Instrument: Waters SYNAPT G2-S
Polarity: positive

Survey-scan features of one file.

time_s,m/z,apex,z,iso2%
262,428.029,3.7e2,-,-
263,240.998,2.9e2,-,-
263,150.127,2.7e2,-,-
263,111.108,3.8e2,-,-
263,83.014,3.5e2,-,-
264,128.969,2.8e2,-,-
265,562.586,2.5e2,-,-
265,83.014,3.3e2,-,-
266,256.975,4.4e2,-,-
266,136.076,3.0e2,-,-
268,140.018,2.8e2,-,-
268,102.985,2.3e2,-,-
269,149.038,3.6e2,-,-
270,150.128,2.5e2,-,-
270,428.029,3.3e2,-,-
270,562.582,2.5e2,-,-
270,214.965,2.5e2,-,-
270,194.130,4.7e2,-,-
272,83.014,4.3e2,-,-
273,150.127,3.4e2,-,-
274,171.163,3.0e2,-,-
274,187.156,2.8e2,-,-
275,214.965,2.4e2,-,-
275,688.123,2.4e2,-,-
276,150.126,3.0e2,-,-
276,187.156,3.0e2,-,-
277,280.101,4.2e2,-,-
278,172.956,2.6e2,-,-
279,140.016,3.9e2,-,-
279,136.077,3.0e2,-,-
281,183.125,2.3e2,-,-
282,140.018,4.0e2,-,-
282,428.032,2.7e2,-,-
282,149.039,3.0e2,-,-
282,428.027,2.4e2,-,-
283,280.105,4.4e2,-,-
284,214.965,2.9e2,-,-
284,150.127,2.5e2,-,-
284,83.013,3.5e2,-,-
285,128.968,2.7e2,-,-
287,194.131,4.2e2,-,-
287,111.107,3.0e2,-,-
287,217.117,2.3e2,-,-
288,83.013,3.1e2,-,-
288,170.142,2.7e2,-,-
290,428.029,2.9e2,-,-
290,150.129,2.8e2,-,-
290,172.956,2.3e2,-,-
290,194.129,4.2e2,-,-
290,140.017,4.0e2,-,-
290,128.968,2.7e2,-,-
291,194.130,3.9e2,-,-
292,172.957,2.4e2,-,-
294,83.014,3.0e2,-,-
294,183.125,2.7e2,-,-
295,149.038,3.6e2,-,-
295,111.108,2.5e2,-,-
295,83.013,3.5e2,-,-
295,217.115,2.7e2,-,-
295,99.994,2.3e2,-,-
296,256.974,4.6e2,-,-
298,194.129,4.8e2,-,-
299,183.126,3.7e2,-,-
299,136.077,2.8e2,-,-
299,214.966,2.8e2,-,-
299,280.099,2.7e2,-,-
300,83.014,3.7e2,-,-
300,150.127,2.9e2,-,-
300,128.969,2.8e2,-,-
301,170.142,2.5e2,-,-
302,149.038,2.3e2,-,-
302,256.974,4.9e2,-,-
304,83.014,3.8e2,-,-
306,136.077,2.5e2,-,-
307,194.130,4.3e2,-,-
308,128.969,2.2e2,-,-
308,183.127,3.7e2,-,-
309,140.017,4.3e2,-,-
309,214.965,2.4e2,-,-
310,280.107,4.4e2,-,-
312,428.028,2.6e2,-,-
313,214.966,2.7e2,-,-
313,140.017,5.2e2,-,-
313,150.127,3.5e2,-,-
313,128.969,2.8e2,-,-
314,111.107,2.9e2,-,-
314,102.984,2.2e2,-,-
315,418.570,3.0e2,-,-
316,341.094,2.9e2,-,-
316,150.127,3.6e2,-,-
316,99.995,2.4e2,-,-
316,149.037,2.3e2,-,-
317,194.133,4.0e2,-,-
317,136.076,3.5e2,-,-
319,111.109,2.6e2,-,-
320,428.030,3.9e2,-,-
320,194.127,3.3e2,-,-
320,183.126,2.6e2,-,-
321,418.572,5.2e2,-,-
321,428.026,2.4e2,-,-
321,111.107,2.5e2,-,-
322,83.013,4.9e2,-,-
322,261.136,3.6e2,-,-
323,836.094,2.8e2,-,-
323,261.139,4.9e2,-,-
323,768.074,2.7e2,-,-
323,111.108,2.6e2,-,-
323,140.018,3.6e2,-,-
324,183.126,3.0e2,-,-
324,418.571,4.1e2,-,-
326,214.962,2.4e2,-,-
327,198.171,2.7e2,-,-
327,268.153,2.5e2,-,-
327,102.983,2.3e2,-,-
328,139.138,3.1e2,-,-
328,150.127,2.8e2,-,-
328,128.969,3.5e2,-,-
330,261.136,2.7e2,-,-
332,171.162,3.6e2,-,-
332,418.570,2.8e2,-,-
332,170.143,2.7e2,-,-
333,150.126,3.1e2,-,-
333,193.144,2.3e2,-,-
333,428.030,3.6e2,-,-
335,280.103,5.1e2,-,-
335,194.128,5.4e2,-,-
335,111.107,2.8e2,-,-
337,140.017,4.5e2,-,-
338,99.994,3.0e2,-,-
338,171.164,2.5e2,-,-
339,261.136,2.2e2,-,-
339,111.107,2.9e2,-,-
339,99.994,2.3e2,-,-
340,194.129,5.3e2,-,-
340,428.033,3.5e2,-,-
341,170.144,2.6e2,-,-
341,198.173,2.3e2,-,-
341,214.965,3.3e2,-,-
341,136.077,2.9e2,-,-
342,428.028,3.3e2,-,-
342,183.127,2.6e2,-,-
344,384.562,2.3e2,-,-
345,139.138,2.7e2,-,-
346,140.018,4.3e2,-,-
346,305.160,4.1e2,-,-
346,183.126,2.9e2,-,-
346,256.975,4.4e2,-,-
346,283.180,3.4e2,-,-
347,149.038,2.3e2,-,-
347,339.229,3.6e2,-,-
347,172.956,2.5e2,-,-
349,301.124,3.2e2,-,-
349,261.134,2.8e2,-,-
349,124.041,5.3e2,-,-
349,428.030,2.8e2,-,-
349,219.067,2.2e2,-,-
351,305.162,2.4e2,-,-
351,261.136,2.3e2,-,-
351,83.014,3.1e2,-,-
351,384.562,4.2e2,-,-
352,170.142,2.8e2,-,-
352,301.125,3.1e2,-,-
353,194.128,2.8e2,-,-
353,150.127,3.6e2,-,-
353,240.997,2.3e2,-,-
354,384.561,3.1e2,-,-
354,136.077,3.0e2,-,-
354,139.138,2.9e2,-,-
354,183.125,3.2e2,-,-
355,128.969,2.3e2,-,-
355,183.128,2.3e2,-,-
357,124.040,5.4e2,-,-
357,140.018,3.7e2,-,-
358,170.143,3.1e2,-,-
358,136.077,2.3e2,-,-
358,283.180,2.2e2,-,-
359,150.126,3.5e2,-,-
359,149.037,2.2e2,-,-
359,280.105,4.7e2,-,-
359,183.125,3.3e2,-,-
361,194.129,4.9e2,-,-
361,124.040,5.4e2,-,-
361,83.013,2.9e2,-,-
361,111.107,2.4e2,-,-
361,214.966,2.4e2,-,-
362,256.972,5.1e2,-,-
364,83.014,3.7e2,-,-
365,140.016,5.0e2,-,-
366,283.181,2.4e2,-,-
366,136.077,3.5e2,-,-
366,128.969,2.9e2,-,-
366,171.163,2.6e2,-,-
368,428.029,2.9e2,-,-
368,136.076,2.8e2,-,-
368,327.204,5.5e2,-,-
370,140.017,5.4e2,-,-
371,183.125,2.7e2,-,-
371,349.183,2.5e2,-,-
372,150.127,3.4e2,-,-
372,428.029,3.0e2,-,-
